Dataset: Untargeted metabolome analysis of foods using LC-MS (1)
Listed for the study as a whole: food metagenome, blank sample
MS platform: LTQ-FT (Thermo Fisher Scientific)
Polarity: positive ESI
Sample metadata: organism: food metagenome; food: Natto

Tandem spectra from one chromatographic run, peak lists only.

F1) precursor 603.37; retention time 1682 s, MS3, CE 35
341.145 132
359.164 139
360.172 425
470.313 110
475.363 123
488.343 241
498.478 226
505.535 123
506.444 300
516.450 151
557.338 210
558.443 597
567.235 163
575.409 217
579.178 107
584.788 144
585.416 882
586.366 999

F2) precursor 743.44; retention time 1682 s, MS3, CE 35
514.450 45
531.339 999
596.475 107
614.392 50
646.581 39
725.520 548
726.534 91

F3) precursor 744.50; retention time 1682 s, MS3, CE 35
425.254 40
484.484 58
486.451 34
515.425 53
531.326 407
532.454 999
579.255 48
597.481 192
615.491 63
629.556 115
647.764 66
726.454 843
727.559 146

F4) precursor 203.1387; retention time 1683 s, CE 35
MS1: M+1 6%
132.038 999
156.951 597
184.964 542

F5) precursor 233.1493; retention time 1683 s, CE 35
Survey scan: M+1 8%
73.978 40
132.028 154
187.091 518
215.042 999

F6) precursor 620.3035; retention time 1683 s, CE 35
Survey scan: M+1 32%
217.164 50
245.130 168
357.311 53
360.270 88
377.199 999
391.370 37
443.306 77
460.298 36
471.308 40
488.320 95
505.441 212
585.418 107
586.428 48
601.283 39
602.367 261
603.371 730

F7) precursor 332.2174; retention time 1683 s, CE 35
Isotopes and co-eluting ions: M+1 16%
186.107 109
189.026 62
201.944 46
213.056 279
214.078 794
241.111 33
269.158 71
305.356 50
315.212 999
320.816 32
324.136 449
327.338 62

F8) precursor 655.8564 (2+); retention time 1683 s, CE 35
491.828 33
540.251 34
549.022 999
589.635 98
599.707 83
604.693 70
628.546 67
633.937 52
638.280 72
647.145 641
742.448 125
870.558 31
1096.562 67
1097.760 33

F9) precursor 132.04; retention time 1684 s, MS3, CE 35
85.887 999

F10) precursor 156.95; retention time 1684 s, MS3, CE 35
85.965 999
99.977 56
100.959 99
114.973 31
128.729 47
139.095 80

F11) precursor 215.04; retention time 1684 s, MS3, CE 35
131.993 205
169.104 92
172.145 40
187.147 999
197.193 160

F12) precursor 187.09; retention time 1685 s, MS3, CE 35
86.084 136
101.015 628
126.117 47
142.052 131
143.108 999
169.046 98

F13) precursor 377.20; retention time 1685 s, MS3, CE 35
217.186 217
245.098 999
280.113 83
359.214 40
360.221 127

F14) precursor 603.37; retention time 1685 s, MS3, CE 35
217.428 127
325.118 152
360.302 659
470.697 111
471.401 151
475.326 181
488.330 567
498.348 302
505.376 159
506.399 319
516.257 221
540.342 181
557.281 119
558.288 568
567.159 120
575.598 134
585.426 999
586.311 998

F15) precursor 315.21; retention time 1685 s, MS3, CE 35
128.905 74
171.917 69
184.143 63
200.481 140
201.098 507
202.197 890
216.010 42
222.003 54
229.100 77
243.175 146
244.227 999
255.941 69
267.850 158
268.454 103
287.355 73
292.117 140

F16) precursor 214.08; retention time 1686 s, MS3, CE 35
184.824 59
186.153 999

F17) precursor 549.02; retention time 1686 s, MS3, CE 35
198.960 158
355.239 332
403.316 185
427.395 172
435.872 999
436.474 290
451.444 247
469.243 848
470.297 155
473.463 136
482.518 672
491.594 829
500.371 136
505.587 919
509.798 342
531.030 603
539.987 701
541.030 446

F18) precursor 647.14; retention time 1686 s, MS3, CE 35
423.289 49
436.570 45
491.146 64
548.834 163
549.618 68
552.384 47
580.546 155
589.372 47
590.100 101
602.552 74
604.486 999
605.176 272
616.299 124
617.110 75
625.151 124
628.522 155
638.400 488
639.054 56

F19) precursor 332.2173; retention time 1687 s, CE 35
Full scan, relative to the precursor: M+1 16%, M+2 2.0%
185.119 73
213.047 999
314.218 612

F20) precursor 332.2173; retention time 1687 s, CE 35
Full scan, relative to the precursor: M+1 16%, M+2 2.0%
128.948 37
184.994 55
186.093 71
213.023 402
214.061 720
241.154 45
244.176 49
269.064 30
291.090 31
315.193 999
324.055 352
324.884 58
325.979 55

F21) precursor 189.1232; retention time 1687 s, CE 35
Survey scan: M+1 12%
131.996 181
142.998 999
170.923 936

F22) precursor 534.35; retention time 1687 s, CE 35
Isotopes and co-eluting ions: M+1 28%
245.144 58
315.084 119
316.208 96
334.196 108
346.196 101
384.185 195
385.302 138
387.297 63
402.272 301
403.231 366
405.236 72
415.187 379
497.268 56
498.270 104
515.324 516
516.265 999
517.157 70
525.143 89

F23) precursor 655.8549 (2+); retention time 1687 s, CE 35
482.732 41
491.552 43
540.363 50
549.066 999
589.637 76
599.548 52
604.746 70
628.435 86
634.140 54
638.331 60
647.112 732
742.479 133
743.466 35
1096.617 69

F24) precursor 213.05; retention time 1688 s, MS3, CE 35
185.019 999

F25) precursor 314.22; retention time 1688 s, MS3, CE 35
201.030 999
243.136 791

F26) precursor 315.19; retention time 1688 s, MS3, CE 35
184.076 32
201.129 469
202.101 999
243.088 291
244.274 604
248.541 72
249.878 64
268.160 116
269.294 74
284.933 132
286.266 111

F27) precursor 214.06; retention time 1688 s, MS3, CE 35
185.494 253
186.166 999

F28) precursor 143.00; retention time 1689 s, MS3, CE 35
85.919 999

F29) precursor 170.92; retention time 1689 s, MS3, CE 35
142.983 999

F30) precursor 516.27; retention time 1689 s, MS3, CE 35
200.141 75
212.984 103
245.164 87
324.211 62
328.176 132
342.145 72
346.294 364
352.139 97
385.226 205
387.299 204
388.233 182
403.219 143
426.878 64
452.378 110
470.270 209
480.288 214
481.278 123
498.336 999

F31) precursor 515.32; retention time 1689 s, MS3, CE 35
298.151 106
316.152 460
322.336 134
341.392 492
346.249 100
353.334 115
356.218 105
387.316 498
402.294 200
410.116 102
426.148 479
435.450 117
451.399 235
452.397 278
469.322 337
479.265 712
480.426 291
497.343 999

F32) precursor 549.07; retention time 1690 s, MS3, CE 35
199.028 105
227.116 118
355.410 312
435.980 605
451.656 209
469.328 769
482.336 137
483.028 116
491.364 999
491.989 410
500.536 146
505.343 612
506.008 198
509.450 282
523.105 122
531.040 303
531.738 293
540.405 893

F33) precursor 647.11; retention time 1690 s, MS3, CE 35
423.055 39
439.347 45
473.850 64
491.414 45
548.949 127
562.608 46
572.395 45
580.591 117
589.649 117
596.073 34
604.595 999
628.424 177
629.577 40
638.549 56

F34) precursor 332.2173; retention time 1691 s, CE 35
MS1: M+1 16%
185.163 85
213.046 999
314.290 648

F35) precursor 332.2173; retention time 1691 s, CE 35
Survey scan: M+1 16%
105.107 32
186.138 43
213.038 409
214.130 999
244.193 31
251.181 58
284.875 32
287.013 60
315.205 685
316.286 33
324.214 401
325.107 44

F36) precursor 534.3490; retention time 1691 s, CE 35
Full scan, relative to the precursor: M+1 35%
245.050 79
306.115 67
316.090 56
332.159 128
335.208 61
346.185 93
384.302 134
385.174 231
402.809 266
403.433 148
406.179 75
414.688 67
415.336 282
481.399 66
498.315 57
515.255 54
516.239 999
524.979 221

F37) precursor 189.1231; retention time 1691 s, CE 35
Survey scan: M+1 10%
131.989 175
142.973 999
170.954 899

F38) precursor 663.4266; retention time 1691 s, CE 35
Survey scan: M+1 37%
213.150 170
314.295 143
332.079 999
431.231 33
477.284 53
534.495 33
544.356 35
609.198 38
627.475 86
644.316 47
645.343 251
646.352 72

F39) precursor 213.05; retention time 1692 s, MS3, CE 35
185.084 999

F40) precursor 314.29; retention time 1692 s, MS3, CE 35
201.024 999
243.098 677
267.244 41

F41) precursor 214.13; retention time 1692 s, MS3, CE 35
186.086 999

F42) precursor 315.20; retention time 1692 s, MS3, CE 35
200.998 729
202.098 999
243.161 173
244.242 767
268.289 55
301.338 57

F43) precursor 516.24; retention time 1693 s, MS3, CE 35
245.105 90
317.232 91
346.202 306
352.343 166
355.652 107
369.206 99
385.201 182
445.467 102
451.184 94
452.436 191
453.190 150
455.247 132
470.056 514
480.208 348
481.413 307
491.233 92
498.332 999
499.172 182

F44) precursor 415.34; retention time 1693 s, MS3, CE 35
143.131 70
185.154 54
187.075 157
201.429 39
213.120 64
227.176 50
229.102 71
245.147 999
286.314 297
300.060 70
302.174 542
352.459 222
369.352 414
372.836 67
387.234 848
397.173 838
398.145 36

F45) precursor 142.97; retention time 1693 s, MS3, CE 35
85.905 999

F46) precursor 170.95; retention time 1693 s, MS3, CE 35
142.961 999

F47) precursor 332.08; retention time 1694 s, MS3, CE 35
185.079 117
213.117 999
314.270 471

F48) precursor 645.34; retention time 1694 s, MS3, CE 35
204.357 205
274.261 405
338.799 313
419.253 449
435.437 307
450.295 328
464.830 265
478.424 348
481.189 683
513.288 247
532.402 291
544.349 253
547.366 409
591.575 419
600.397 294
613.773 300
627.304 999
628.421 901

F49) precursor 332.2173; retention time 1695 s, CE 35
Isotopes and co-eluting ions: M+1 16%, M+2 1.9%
185.073 80
213.000 999
314.209 599

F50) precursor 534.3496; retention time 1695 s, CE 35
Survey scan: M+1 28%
306.276 224
315.188 109
316.154 157
332.237 73
334.160 113
384.107 206
385.203 251
402.176 388
403.300 358
405.193 90
406.253 82
415.236 233
497.414 79
498.277 111
515.343 771
516.289 999
516.980 76
524.907 106

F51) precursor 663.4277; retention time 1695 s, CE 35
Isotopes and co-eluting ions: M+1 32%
213.052 189
314.219 173
332.251 999
419.223 105
436.320 148
437.203 87
497.400 75
533.300 152
534.409 112
544.164 59
549.552 78
557.202 175
558.326 74
627.445 242
644.570 326
645.452 491
646.426 109
654.476 83

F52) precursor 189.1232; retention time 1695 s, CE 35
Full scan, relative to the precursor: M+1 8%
132.068 169
142.993 999
170.917 961

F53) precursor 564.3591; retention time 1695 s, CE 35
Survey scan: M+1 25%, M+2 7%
332.215 999
336.409 177
402.358 395
499.402 285
508.424 223
511.669 200
512.966 213
520.962 342
526.161 169
528.212 316
532.092 378
537.257 166
545.116 583
546.289 681
547.377 220
552.000 192
553.571 170
556.027 217

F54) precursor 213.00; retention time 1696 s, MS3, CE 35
185.059 999

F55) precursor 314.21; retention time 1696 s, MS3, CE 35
201.054 999
243.183 740

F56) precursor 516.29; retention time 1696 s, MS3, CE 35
213.053 97
302.293 97
328.083 100
341.126 140
346.370 116
370.310 87
385.211 114
388.253 230
403.231 125
426.528 111
427.226 145
445.318 112
452.269 257
453.186 109
470.281 388
480.338 439
481.396 120
498.282 999

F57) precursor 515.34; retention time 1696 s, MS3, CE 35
316.093 382
341.114 308
367.120 106
369.187 325
384.226 263
387.222 577
396.129 77
408.190 100
426.192 187
434.171 155
444.234 324
451.297 487
452.252 191
461.455 90
469.312 533
479.304 568
480.203 119
497.391 999

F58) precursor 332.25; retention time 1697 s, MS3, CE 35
185.218 65
213.128 999
314.279 688

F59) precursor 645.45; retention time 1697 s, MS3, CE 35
225.165 228
403.185 149
417.570 129
418.780 212
419.823 100
445.442 83
446.536 205
478.317 164
510.389 100
514.364 83
533.098 83
540.198 295
583.257 112
609.385 122
611.376 82
613.463 84
627.476 999
628.473 313

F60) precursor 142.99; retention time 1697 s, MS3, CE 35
85.870 999

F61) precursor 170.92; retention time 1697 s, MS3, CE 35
142.977 999

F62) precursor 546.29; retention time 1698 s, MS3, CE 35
190.886 186
285.227 196
286.336 117
338.307 291
352.470 143
378.141 144
399.332 322
416.227 350
420.479 192
431.423 127
432.302 121
432.945 249
447.678 226
457.481 234
483.369 295
518.659 157
528.306 576
529.560 999

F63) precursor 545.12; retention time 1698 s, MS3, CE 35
187.051 486
216.936 131
248.252 401
300.196 160
319.063 637
366.589 237
380.429 191
396.324 129
398.955 138
410.158 121
417.311 401
419.857 185
451.086 460
460.488 433
491.385 246
499.757 193
527.348 999
528.593 189

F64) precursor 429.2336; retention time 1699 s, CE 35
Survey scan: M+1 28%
245.118 999

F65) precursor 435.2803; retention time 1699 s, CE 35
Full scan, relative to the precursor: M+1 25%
174.978 146
225.247 208
232.119 152
241.785 276
267.098 248
288.236 556
305.161 166
324.308 148
354.329 147
369.386 156
382.340 183
383.419 269
388.942 310
400.340 318
408.223 375
417.399 885
425.912 999
427.431 465

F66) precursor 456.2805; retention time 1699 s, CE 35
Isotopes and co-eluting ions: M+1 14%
244.111 999

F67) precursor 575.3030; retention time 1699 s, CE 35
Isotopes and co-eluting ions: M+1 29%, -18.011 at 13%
217.025 73
227.062 38
234.181 38
313.174 67
330.246 39
331.194 203
342.220 104
349.144 269
425.263 71
443.228 773
460.432 37
462.215 52
539.393 47
540.345 47
556.501 116
557.365 999
558.269 192
565.904 42

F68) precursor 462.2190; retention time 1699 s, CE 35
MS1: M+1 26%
159.013 120
186.950 39
260.008 92
303.212 64
313.080 140
315.101 35
318.182 46
331.079 999
398.130 36
408.121 68
416.221 41
426.153 178
443.402 113
444.252 680

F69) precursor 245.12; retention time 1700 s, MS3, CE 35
69.997 127
148.040 999
199.000 104
227.107 751

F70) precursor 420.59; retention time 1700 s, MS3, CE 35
215.931 114
242.463 365
250.013 219
345.364 858
355.773 530
367.307 336
368.208 83
386.218 646
388.674 200
397.729 692
405.147 123
411.572 999

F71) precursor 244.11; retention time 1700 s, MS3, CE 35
129.987 102
147.034 999
226.128 72
227.152 994

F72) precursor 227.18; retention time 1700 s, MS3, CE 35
69.636 854
142.163 719
209.001 999

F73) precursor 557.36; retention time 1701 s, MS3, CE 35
227.179 44
285.212 103
313.277 39
314.182 46
324.433 33
331.207 999
425.102 37
444.335 99
522.317 35
539.264 89
540.368 174

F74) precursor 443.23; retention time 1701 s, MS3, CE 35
130.033 115
170.966 83
199.023 191
217.081 999
226.976 180
312.099 64
329.660 87
330.266 231
342.199 538
399.334 77
415.331 91
425.296 104
